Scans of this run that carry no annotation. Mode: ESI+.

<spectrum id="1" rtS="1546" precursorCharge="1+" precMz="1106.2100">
<masses>552.6880 553.6967 554.6813</masses>
<heights>485 999 476</heights>
</spectrum>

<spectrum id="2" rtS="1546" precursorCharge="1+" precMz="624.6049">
<masses>149.0296 163.0420 177.0994 191.1497 205.1465 231.1464 284.2466 296.2519 329.2263 347.2750 352.3649 387.3121 389.3712 410.3922 415.4735 455.4739 457.4187 483.4384 525.5021 551.5453 606.6828 607.6022</masses>
<heights>49 39 49 51 47 39 46 54 39 44 75 69 54 237 60 52 95 60 96 40 499 999</heights>
</spectrum>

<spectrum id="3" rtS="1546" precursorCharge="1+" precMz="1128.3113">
<masses>266.9877 280.9692 294.9832 324.9089 326.9948 341.0294 355.0257 359.0853 429.0233 503.1212 552.7010 576.6565 602.5873 650.8271 853.8812 1032.7506 1072.9280 1092.1960 1094.5586 1095.6908 1109.9315 1111.0518</masses>
<heights>137 357 48 81 38 359 740 104 999 253 80 123 34 48 54 51 32 82 44 37 666 447</heights>
</spectrum>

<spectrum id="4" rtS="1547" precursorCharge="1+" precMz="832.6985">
<masses>95.0848 123.1154 181.1686 184.0727 227.0430 242.2472 267.7302 272.2580 276.7553 277.9018 281.7487 288.2523 296.3301 326.3419 390.1630 503.4565 513.5980 570.0458 734.5508 778.5447 796.7941 814.8008</masses>
<heights>143 97 87 493 77 999 80 371 75 79 75 286 394 234 77 84 91 91 80 104 253 632</heights>
</spectrum>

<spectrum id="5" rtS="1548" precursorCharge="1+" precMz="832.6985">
<masses>242.1239 272.2020 397.4466 401.3688 547.5456 548.6748 550.6291 561.5549 566.5301 575.6226 576.5673 578.6354 587.5549 590.6594 772.9802 796.9500 797.8856 800.8655 804.8270 814.8267 815.7129 817.6819</masses>
<heights>27 74 98 22 18 31 35 18 24 21 78 49 27 23 20 43 28 28 20 999 107 22</heights>
</spectrum>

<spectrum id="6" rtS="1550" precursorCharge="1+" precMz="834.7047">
<masses>431.5042 432.4012 531.5191 549.5892 550.5170 788.8109 798.8333 802.9089 806.7698 816.8551</masses>
<heights>12 11 13 15 14 11 37 81 15 999</heights>
</spectrum>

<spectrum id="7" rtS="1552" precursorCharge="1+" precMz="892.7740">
<masses>569.5347 592.6154 593.5532 594.4922 595.4885 596.5084 597.5132 598.5457 599.5463 600.6093 601.6580 621.5662 805.7367 831.9383 834.7946 847.8123 856.8321 857.7646 860.8738 875.0230 875.7872 876.6036</masses>
<heights>17 25 47 61 121 283 335 121 114 27 21 23 24 16 93 17 30 102 48 567 999 18</heights>
</spectrum>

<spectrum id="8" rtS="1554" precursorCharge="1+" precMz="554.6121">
<masses>296.3304 297.3338 298.3372 300.3254 301.3288 535.5993 536.6032 554.6130</masses>
<heights>114 167 40 14 17 72 55 999</heights>
</spectrum>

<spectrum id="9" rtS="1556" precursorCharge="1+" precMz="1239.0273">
<masses>379.2609 397.3445 411.3212 577.5186 595.4788 608.8124 609.6315 694.6434 792.2534 793.8159 807.6772 824.5356 1023.8220 1058.9424 1076.9050 1163.0791 1185.0961 1203.0612 1204.1724 1205.1228 1221.0043 1221.9937</masses>
<heights>163 86 283 60 66 69 55 111 43 150 67 60 108 40 54 46 58 175 44 43 999 294</heights>
</spectrum>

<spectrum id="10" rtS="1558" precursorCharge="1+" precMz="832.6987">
<masses>272.2148 397.3953 548.2943 549.5159 552.1910 553.3026 554.3287 555.3913 560.6501 565.5943 566.4529 576.5364 590.6352 774.7325 786.7311 796.7949 797.7182 800.8114 804.7101 805.8551 814.8371 815.8813</masses>
<heights>32 33 34 21 23 47 84 23 17 22 26 18 24 20 20 51 42 53 26 19 999 85</heights>
</spectrum>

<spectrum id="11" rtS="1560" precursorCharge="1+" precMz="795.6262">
<masses>196.9982 529.4120 543.4867 577.4325 585.5543 589.5081 599.5477 611.6559 617.4213 645.5279 657.4836 671.6209 685.6288 699.5599 713.6236 735.6389 739.6647 759.6358 763.6747 764.7162 777.6601 778.7874</masses>
<heights>539 57 62 53 111 61 188 87 49 101 48 86 66 97 120 62 78 79 268 120 999 69</heights>
</spectrum>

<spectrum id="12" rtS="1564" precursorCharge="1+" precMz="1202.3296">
<masses>264.9654 281.0241 281.9938 295.0955 324.9693 327.8038 340.9900 342.0275 355.0638 356.0631 369.3047 415.0444 429.0670 430.0758 503.1271 504.1480 1126.1449 1167.0779 1170.2166 1184.8726 1185.8423 1186.6348</masses>
<heights>97 498 274 119 140 73 456 186 654 368 69 77 999 514 660 421 67 186 88 600 720 96</heights>
</spectrum>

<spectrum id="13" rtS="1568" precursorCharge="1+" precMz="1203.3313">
<masses>281.0173 283.1083 341.0459 355.1318 356.1433 357.0633 429.0912 430.0910 431.1397 432.1407 504.0988 505.2230 657.4426 871.8527 935.7709 936.8943 984.8690 1155.1942 1168.9347 1170.0957 1187.0939 1188.0312</masses>
<heights>134 112 208 251 187 410 434 406 479 266 153 122 110 138 135 159 116 131 226 115 999 956</heights>
</spectrum>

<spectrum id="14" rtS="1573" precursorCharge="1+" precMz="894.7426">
<masses>594.5571 595.5984 596.5591 597.5477 598.5645 599.5307 600.5540 601.5585 807.7921 859.7985 875.9297 877.7251 878.6228</masses>
<heights>11 51 114 198 176 213 49 53 12 68 18 999 20</heights>
</spectrum>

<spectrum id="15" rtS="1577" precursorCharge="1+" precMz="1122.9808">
<masses>649.8229 682.6038 705.5991 816.7954 820.9995 849.8849 858.7465 867.7904 918.6646 1063.2701 1064.4314 1075.0634 1078.6869 1086.9971 1088.1174 1091.1127 1091.9344 1094.7833 1105.0121 1105.9539 1107.9406 1122.9896</masses>
<heights>21 18 28 23 24 29 23 22 19 22 22 19 23 65 50 30 18 29 563 59 21 999</heights>
</spectrum>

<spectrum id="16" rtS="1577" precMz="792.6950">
<masses>95.0849 109.1006 121.1009 237.2214 247.0954 374.3775 375.3603 378.3717 392.3876 410.3978 424.3777 428.4106 519.4387 520.4433 521.4451 525.3937 526.3961 548.4745 549.4768 738.7141 756.7198 774.7322</masses>
<heights>27 28 29 28 35 161 29 37 369 165 55 31 69 251 248 26 92 124 168 52 230 999</heights>
</spectrum>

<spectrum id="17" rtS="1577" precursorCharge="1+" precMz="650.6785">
<masses>267.2702 284.3527 295.2647 296.2375 300.2465 323.2990 324.1550 328.3237 351.3687 356.3681 384.3864 394.4707 618.6456 622.8300 632.6088 633.5972</masses>
<heights>21 12 709 12 13 999 10 130 78 135 17 18 162 11 135 28</heights>
</spectrum>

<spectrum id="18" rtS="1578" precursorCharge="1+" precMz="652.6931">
<masses>295.2923 296.3235 297.3721 298.2892 323.3493 324.3859 328.3952 356.4337 357.4089 396.4163 410.4279 424.4909 438.4907 620.7158 634.7234 635.6990</masses>
<heights>172 191 37 75 201 325 67 60 45 426 520 415 267 39 999 114</heights>
</spectrum>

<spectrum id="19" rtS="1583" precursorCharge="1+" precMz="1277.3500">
<masses>281.0645 325.0350 341.0861 342.9456 355.0724 356.0973 357.1253 359.1354 415.3256 429.1747 430.3670 431.1626 503.1220 504.1514 505.1878 757.5873 926.2121 1154.8889 1227.5419 1245.9762 1260.2164 1261.2058</masses>
<heights>198 151 300 208 999 471 194 116 189 564 258 180 451 217 162 121 116 111 114 118 873 561</heights>
</spectrum>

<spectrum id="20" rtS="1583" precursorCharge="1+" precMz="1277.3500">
<masses>267.0165 267.9788 281.0163 282.1217 325.1443 326.9446 341.0818 341.9537 355.0717 356.1028 360.1720 369.1348 416.0194 429.0427 430.1210 503.0997 504.2156 1222.0692 1240.9615 1242.2104 1259.0914 1260.1489</masses>
<heights>103 79 459 190 131 137 432 185 835 327 69 71 89 999 466 601 271 60 122 60 830 451</heights>
</spectrum>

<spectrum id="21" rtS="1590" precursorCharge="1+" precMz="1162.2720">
<masses>563.6299 580.6373 581.6404 582.6435</masses>
<heights>15 505 999 496</heights>
</spectrum>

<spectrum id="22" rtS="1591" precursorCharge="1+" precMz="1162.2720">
<masses>580.7682 581.7182 582.6768</masses>
<heights>480 999 488</heights>
</spectrum>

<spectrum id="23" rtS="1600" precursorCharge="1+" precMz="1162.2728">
<masses>296.3276 563.6298 580.6375 581.6407 582.6436</masses>
<heights>11 20 496 999 488</heights>
</spectrum>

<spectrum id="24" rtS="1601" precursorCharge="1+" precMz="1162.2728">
<masses>563.7601 580.7302 581.7051 582.6937 583.2967 1144.0132</masses>
<heights>11 473 999 497 12 18</heights>
</spectrum>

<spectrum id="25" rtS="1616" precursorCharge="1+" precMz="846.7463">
<masses>546.5645 547.5377 548.5219 549.4990 550.4847 552.5354 561.5773 562.5807 563.6238 573.5294 574.5363 575.5191 576.5933 577.5988 579.5569 580.4328 590.6747 810.9280 811.8182 828.7745 829.7711 846.7574</masses>
<heights>33 167 359 384 17 14 25 34 14 243 831 969 27 39 29 62 26 21 109 293 999 309</heights>
</spectrum>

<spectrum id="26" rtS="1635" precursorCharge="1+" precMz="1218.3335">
<masses>296.3299 352.3931 353.3961 591.6611 592.6639 608.6683 609.6713 610.6746</masses>
<heights>18 18 13 17 11 478 999 495</heights>
</spectrum>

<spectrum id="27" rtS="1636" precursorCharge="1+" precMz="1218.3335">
<masses>608.7960 609.7366 610.7209 611.4919</masses>
<heights>505 999 489 13</heights>
</spectrum>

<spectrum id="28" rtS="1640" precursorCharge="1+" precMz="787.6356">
<masses>186.9969 407.3844 409.4631 581.5475 583.4647 595.5359 601.6300 609.4803 613.6142 623.4772 635.5266 637.5627 649.5674 651.7084 663.5424 665.4172 677.5419 691.6474 705.6030 717.5956 731.6991 769.6693</masses>
<heights>489 154 158 227 163 372 764 259 636 180 176 274 276 245 428 168 378 292 332 208 420 999</heights>
</spectrum>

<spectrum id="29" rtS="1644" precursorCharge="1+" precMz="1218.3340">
<masses>296.3297 352.3929 353.3954 591.6625 608.6687 609.6714 610.6748</masses>
<heights>18 13 16 24 516 999 499</heights>
</spectrum>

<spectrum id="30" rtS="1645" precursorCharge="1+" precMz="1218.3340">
<masses>591.7615 608.6899 609.6738 610.6489</masses>
<heights>11 477 999 505</heights>
</spectrum>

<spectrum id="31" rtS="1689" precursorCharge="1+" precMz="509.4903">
<masses>111.1431 123.1200 125.1606 127.1301 137.1264 141.0635 151.1258 155.1561 165.1813 169.1272 193.1933 207.2198 211.1967 225.2769 249.2597 267.2278 269.2187 283.2297 299.2309 441.3519 491.4478 509.4904</masses>
<heights>333 228 251 283 216 262 235 435 168 169 153 122 412 107 521 999 126 732 127 127 253 719</heights>
</spectrum>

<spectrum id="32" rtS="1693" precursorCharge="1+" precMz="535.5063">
<masses>121.0239 123.1047 125.1535 135.0349 137.0288 141.1618 149.0360 151.0748 155.0791 177.2213 191.1279 219.1987 225.1721 261.2382 263.3167 279.2141 281.1680 293.2242 295.2667 299.1900 467.2635 517.4354</masses>
<heights>183 200 138 449 185 204 247 143 150 162 184 200 142 540 163 999 687 269 299 141 890 685</heights>
</spectrum>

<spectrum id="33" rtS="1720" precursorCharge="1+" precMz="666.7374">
<masses>648.0450 649.0303</masses>
<heights>999 93</heights>
</spectrum>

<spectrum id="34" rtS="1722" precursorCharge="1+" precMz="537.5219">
<masses>113.1004 123.0330 125.1185 137.0874 151.0560 155.1377 165.1375 179.1677 207.1472 211.1360 225.2234 235.1764 239.2094 249.2817 267.2952 271.2579 281.1156 311.2096 469.3944 509.3752 519.5173 520.2139</masses>
<heights>238 359 213 236 262 374 215 301 213 377 230 205 252 481 999 207 417 858 312 200 680 270</heights>
</spectrum>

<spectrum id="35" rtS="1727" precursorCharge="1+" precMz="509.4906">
<masses>113.0608 127.0937 137.1105 141.0684 151.0928 155.1949 165.1580 169.1645 179.1813 193.1658 211.2691 225.2730 249.2195 253.2605 267.2207 283.2668 385.1838 441.2672 473.4972 491.4244 492.5209 501.4646</masses>
<heights>162 411 319 342 204 187 173 155 169 191 498 218 757 116 912 999 119 431 137 692 152 136</heights>
</spectrum>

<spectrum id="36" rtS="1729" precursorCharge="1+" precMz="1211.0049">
<masses>447.3179 695.6021 752.8699 782.6791 789.1953 887.2783 899.8098 927.9443 937.8745 969.0152 1080.6810 1135.0144 1150.8645 1153.4644 1170.4337 1175.0646 1176.0831 1179.1195 1179.7711 1183.2877 1193.1276 1194.0787</masses>
<heights>40 30 33 78 51 34 33 52 29 39 46 46 55 47 31 70 49 52 33 71 999 130</heights>
</spectrum>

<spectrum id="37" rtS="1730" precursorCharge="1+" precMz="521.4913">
<masses>109.1099 121.0083 123.1377 135.1245 137.1293 163.1512 179.1806 191.1255 219.2166 225.1350 237.2115 239.2652 251.1438 261.1884 265.1951 267.2484 279.1930 283.2314 293.1580 295.2281 503.3731 504.3647</masses>
<heights>54 98 109 87 81 91 53 59 66 500 72 77 73 552 141 52 999 74 223 137 171 55</heights>
</spectrum>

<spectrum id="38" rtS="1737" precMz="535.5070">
<masses>121.0418 123.0841 135.1224 137.1369 177.1871 191.1311 211.2302 225.2003 237.1746 251.2562 261.3275 265.2302 267.3221 279.2834 281.2979 293.3167 307.3202 309.2879 399.2066 411.3615 467.3228 517.4794</masses>
<heights>99 127 115 100 78 83 76 131 105 108 104 245 231 330 107 120 102 113 87 111 999 416</heights>
</spectrum>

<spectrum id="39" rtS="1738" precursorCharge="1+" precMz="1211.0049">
<masses>557.5923 759.9224 782.8148 791.7722 855.1486 856.9501 998.2275 1000.7159 1018.3880 1039.5791 1043.2241 1141.8217 1150.9447 1153.1584 1157.1490 1165.1519 1172.4543 1173.3130 1174.9930 1176.1329 1193.0380 1194.2731</masses>
<heights>49 58 198 51 46 88 50 46 53 48 48 52 68 82 95 83 86 65 127 139 999 173</heights>
</spectrum>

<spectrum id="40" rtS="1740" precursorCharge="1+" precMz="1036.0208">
<masses>475.5151 489.5107 493.5891 507.4693 511.4963 525.4918 529.4321 543.5731 563.3537 567.5444 581.5469 585.5983 599.6901 603.6088 617.5877 943.9268 959.9550 961.0787 962.0051 980.1031 1000.0773 1018.0212</masses>
<heights>124 117 92 94 188 188 51 46 39 62 90 93 123 58 71 147 32 35 415 34 56 999</heights>
</spectrum>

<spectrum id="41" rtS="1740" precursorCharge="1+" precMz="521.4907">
<masses>111.1303 125.0659 137.0951 149.1201 151.1501 163.0574 211.2685 219.1544 225.1233 233.0854 237.1732 249.2516 251.2482 261.1342 265.3292 267.2195 279.2146 283.2355 293.1476 295.2565 485.4089 503.5092</masses>
<heights>163 119 155 256 148 211 146 142 187 120 351 298 180 470 228 317 999 239 315 611 122 358</heights>
</spectrum>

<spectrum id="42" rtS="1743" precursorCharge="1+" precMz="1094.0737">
<masses>411.2949 560.6721 669.1976 672.8236 708.8961 737.5718 767.8208 781.2385 816.0945 825.9127 826.7745 837.8269 841.9434 851.8145 1017.3051 1032.1619 1051.1074 1057.9536 1061.9087 1075.9950 1076.9656 1077.6147</masses>
<heights>33 35 37 35 31 32 39 31 59 31 34 36 57 50 41 42 52 74 53 999 198 44</heights>
</spectrum>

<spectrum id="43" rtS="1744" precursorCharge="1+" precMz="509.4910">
<masses>99.1202 109.1084 123.1411 125.1634 137.1212 141.1400 151.1613 155.1900 169.1147 179.1472 183.1974 211.2530 225.2476 243.2799 249.2430 267.3262 271.2267 283.2219 439.3340 441.2620 449.5338 491.4844</masses>
<heights>88 126 66 66 48 72 85 124 53 39 58 166 56 89 222 207 38 999 47 96 52 188</heights>
</spectrum>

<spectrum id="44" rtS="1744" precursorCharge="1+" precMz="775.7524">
<masses>189.1228 191.1774 269.2310 313.2296 407.3403 493.5709 509.6609 513.4493 519.5982 521.5306 533.5344 535.5261 537.6530 547.5316 549.5792 663.7578 681.7054 699.7696 702.6959 717.6121 757.6810 758.7659</masses>
<heights>14 20 28 21 308 16 15 22 38 76 98 594 13 999 146 13 20 34 18 89 159 26</heights>
</spectrum>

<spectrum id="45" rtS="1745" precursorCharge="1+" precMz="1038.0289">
<masses>477.5319 489.5966 490.5236 493.5247 494.5571 511.5903 512.5887 525.4762 526.5038 527.6262 582.6270 586.5878 600.6154 618.6131 946.0740 963.5842 964.1981 981.9953 1001.9828 1019.3939 1020.0740 1020.9478</masses>
<heights>49 38 64 38 49 51 65 58 88 41 52 67 58 44 125 135 340 41 59 56 999 42</heights>
</spectrum>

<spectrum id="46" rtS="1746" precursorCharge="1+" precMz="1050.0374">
<masses>449.4948 471.5579 489.5724 507.5558 525.5529 539.6060 543.6030 563.5576 581.6329 585.5566 595.4392 599.6079 613.6869 617.7568 631.5972 958.1370 976.0369 994.1212 1014.0846 1032.0479 1032.8739 1050.0496</masses>
<heights>37 32 178 129 262 37 114 33 110 27 42 182 38 89 34 139 520 44 49 999 32 208</heights>
</spectrum>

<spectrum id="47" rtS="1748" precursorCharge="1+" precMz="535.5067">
<masses>121.0674 123.0768 135.0831 149.0752 163.1094 191.2145 225.2125 239.2294 251.3175 261.1999 265.2989 275.2441 279.2744 283.2102 293.2910 297.3118 307.2103 309.3455 399.3574 411.3351 467.3254 517.4301</masses>
<heights>138 150 154 96 97 96 200 209 104 348 450 199 633 114 386 188 141 121 106 93 999 328</heights>
</spectrum>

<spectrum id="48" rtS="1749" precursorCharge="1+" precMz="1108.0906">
<masses>559.7963 626.8225 650.0582 650.7979 676.4103 685.4231 826.0496 851.7756 853.9575 865.9726 898.7664 910.6132 924.5355 1001.3971 1046.1226 1057.7609 1060.2517 1072.2753 1080.0375 1090.1229 1091.1024 1108.0820</masses>
<heights>18 14 19 15 16 13 17 27 35 15 14 20 19 14 22 14 13 39 22 379 31 999</heights>
</spectrum>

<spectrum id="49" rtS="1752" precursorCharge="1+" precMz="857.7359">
<masses>97.1007 111.1163 151.0748 165.0905 175.0749 177.0905 179.1062 189.0905 191.1062 203.1060 205.1216 217.1214 219.1374 245.1530 325.1429 367.1887 415.3552 427.3545 429.3706 441.3716 443.3869 591.4390</masses>
<heights>25 28 132 999 260 138 415 95 57 41 72 51 80 30 35 24 36 18 22 561 172 122</heights>
</spectrum>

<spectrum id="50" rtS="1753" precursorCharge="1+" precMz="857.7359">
<masses>179.0500 189.0700 245.1403 259.1566 415.3667 417.4747 427.4996 429.4641 439.4756 441.3954 442.2611 443.4077 535.4688 573.5310 577.4584 579.5397 591.4270 592.1763 593.4720 633.5982 839.8357 840.8740</masses>
<heights>22 19 23 11 39 26 12 37 18 999 15 190 13 11 23 23 798 19 104 30 83 14</heights>
</spectrum>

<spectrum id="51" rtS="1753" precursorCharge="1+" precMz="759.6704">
<masses>665.6758 683.6772 701.6780 702.6735 740.9102 741.8127</masses>
<heights>320 468 999 20 16 42</heights>
</spectrum>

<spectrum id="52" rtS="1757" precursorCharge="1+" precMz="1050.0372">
<masses>449.4699 451.5280 471.5194 487.5339 489.5913 525.4974 539.6070 543.4897 581.5801 585.5606 595.8241 599.6495 613.7174 617.6983 631.5894 696.7740 957.5422 958.1699 974.1636 976.1599 1014.1789 1032.1836</masses>
<heights>41 22 23 25 144 201 45 102 107 25 23 144 30 72 48 23 28 83 24 406 43 999</heights>
</spectrum>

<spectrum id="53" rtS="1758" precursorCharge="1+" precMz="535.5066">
<masses>123.0715 137.1461 149.1215 177.1521 225.1554 239.1820 251.1753 261.1790 265.1792 267.2220 275.2697 279.2014 283.2346 293.1779 297.2544 307.3000 309.2604 341.1408 399.2892 411.3685 467.3412 517.4597</masses>
<heights>107 121 96 89 295 255 173 303 336 77 220 642 93 425 161 79 151 112 160 128 999 354</heights>
</spectrum>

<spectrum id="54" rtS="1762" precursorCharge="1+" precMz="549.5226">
<masses>121.1343 123.1384 135.0489 149.1243 151.1724 163.1295 177.1650 205.1910 237.2699 261.2413 265.1640 279.1816 307.3276 311.3015 321.2175 341.1985 357.2483 413.2863 425.2737 481.2845 531.3850 532.3693</masses>
<heights>82 170 191 150 102 106 101 83 94 276 85 915 97 233 117 93 154 136 108 999 462 134</heights>
</spectrum>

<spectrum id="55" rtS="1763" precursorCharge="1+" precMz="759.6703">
<masses>665.6147 683.6480 684.3625 701.5961 702.4249 741.7156</masses>
<heights>295 385 11 999 26 36</heights>
</spectrum>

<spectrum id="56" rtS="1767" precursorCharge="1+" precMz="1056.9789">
<masses>372.3411 491.4491 533.5482 787.3666 800.3996 801.2686 802.9552 859.9359 943.6390 999.1402 1012.0240 1015.0362 1021.0336 1022.1091 1023.1874 1025.0505 1029.4415 1038.9187 1039.8793 1040.9084 1048.3787 1056.9807</masses>
<heights>11 15 12 15 16 24 13 13 11 18 14 19 43 35 12 21 21 347 60 13 22 999</heights>
</spectrum>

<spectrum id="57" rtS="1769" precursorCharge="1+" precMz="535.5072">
<masses>225.2390 239.1791 251.2503 265.2012 267.2715 275.2840 279.2028 283.2363 293.3149 297.3243 309.2104 339.2931 341.1856 343.2078 399.2557 411.3683 467.2266 499.4914 517.3936 519.1530 528.1111 535.5097</masses>
<heights>63 67 141 84 82 86 363 62 116 68 121 116 100 83 112 92 999 70 398 84 61 479</heights>
</spectrum>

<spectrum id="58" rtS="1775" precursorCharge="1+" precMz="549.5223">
<masses>121.0926 123.0947 135.0642 149.0842 177.1585 225.1223 239.1222 261.1688 265.1032 267.2696 279.1632 293.1932 311.3235 321.2094 323.3304 341.2007 357.2107 413.2965 425.3437 481.2664 531.4020 532.3254</masses>
<heights>87 139 97 138 95 196 133 229 158 80 670 152 99 159 180 176 101 79 87 999 539 173</heights>
</spectrum>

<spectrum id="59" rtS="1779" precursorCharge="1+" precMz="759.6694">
<masses>665.6174 683.6404 701.6033 702.6686 741.6844</masses>
<heights>304 398 999 18 37</heights>
</spectrum>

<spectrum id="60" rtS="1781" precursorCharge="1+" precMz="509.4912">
<masses>109.0709 111.1278 113.1095 123.1354 125.0317 127.1286 137.0441 139.1336 141.1780 151.1215 155.1745 165.1370 169.1011 183.1448 193.1444 211.2032 225.2471 249.1801 267.2678 283.2147 441.3173 491.3479</masses>
<heights>239 401 164 392 340 196 226 109 290 189 275 187 150 189 226 747 124 663 889 999 132 250</heights>
</spectrum>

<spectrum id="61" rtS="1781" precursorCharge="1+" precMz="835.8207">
<masses>95.0847 109.1002 135.1161 547.8113 771.6711 796.7267</masses>
<heights>895 999 866 693 672 667</heights>
</spectrum>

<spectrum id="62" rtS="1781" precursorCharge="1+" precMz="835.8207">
<masses>411.3295 425.3687 465.4498 550.4646 551.4265 564.6948 565.7236 569.4650 571.4503 579.4979 617.6038 711.7189 765.7247 767.3505 768.4275 779.0354 790.6580 799.6964 807.9609 817.7105 818.5926 819.7245</masses>
<heights>63 59 58 61 86 67 43 45 46 42 48 43 42 58 46 49 49 95 73 999 349 53</heights>
</spectrum>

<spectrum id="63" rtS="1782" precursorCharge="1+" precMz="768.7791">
<masses>500.5993 502.5923 509.5118 514.5198 523.5743 540.5673 542.7767 636.7187 637.6453 642.4097 647.1870 681.6584 692.7177 710.7327 711.7958 732.8043 733.7256 740.7690 741.8024 750.8252 751.7682 752.8053</masses>
<heights>22 15 13 45 23 19 15 13 78 14 14 16 13 33 16 20 25 21 16 384 999 17</heights>
</spectrum>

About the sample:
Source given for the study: soil microbial community
MS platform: LTQ Orbitrap Velos Pro
Study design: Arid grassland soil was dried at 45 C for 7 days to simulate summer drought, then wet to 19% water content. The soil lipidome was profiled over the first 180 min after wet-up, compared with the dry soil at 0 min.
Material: arid grassland soil
Method: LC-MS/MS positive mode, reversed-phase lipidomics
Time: 90 min after wet-up
Treatment: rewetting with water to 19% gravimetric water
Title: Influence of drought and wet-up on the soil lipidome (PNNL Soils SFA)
